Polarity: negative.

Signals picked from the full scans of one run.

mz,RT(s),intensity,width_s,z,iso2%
162.989,252,7.1e0,3,-,-
551.178,253,4.6e1,3,-,-
769.205,253,2.6e1,4,-,-
779.268,253,8.1e0,4,-,-
438.179,253,5.2e1,3,-,-
170.835,253,1.9e1,13,-,-
372.038,253,1.2e1,3,-,-
301.115,253,1.1e1,4,-,-
145.933,254,1.5e1,4,-,-
389.122,255,3.6e1,4,-,-
747.246,255,1.3e1,6,-,-
115.916,255,9.1e0,10,-,-
518.162,255,2.8e1,3,-,-
172.833,255,1.2e1,7,-,-
684.068,255,8.1e0,5,-,-
160.038,256,3.7e1,3,-,-
701.069,256,2.3e1,3,-,-
682.027,256,1.8e1,4,-,-
613.205,256,1.7e1,3,-,-
800.996,256,1.0e1,2,-,-
664.080,256,7.4e0,4,-,-
968.188,256,3.2e1,3,-,-
915.271,256,3.2e1,5,-,-
695.089,256,2.3e1,4,-,-
691.097,256,2.0e1,4,-,-
161.041,256,1.7e1,5,-,-
536.969,256,1.1e1,6,-,-
235.118,257,4.5e1,4,-,-
101.023,257,1.9e1,4,-,-
113.024,257,9.1e0,5,-,-
385.045,258,1.2e1,5,-,-
657.169,259,1.5e1,5,-,-
871.322,259,1.3e1,4,-,-
581.186,259,4.7e1,3,-,-
146.941,259,1.5e1,10,-,-
438.075,260,5.1e1,3,-,-
168.835,260,1.4e1,4,-,-
173.874,260,9.8e0,8,-,-
513.202,260,3.1e1,3,-,-
518.167,261,2.9e1,3,-,-
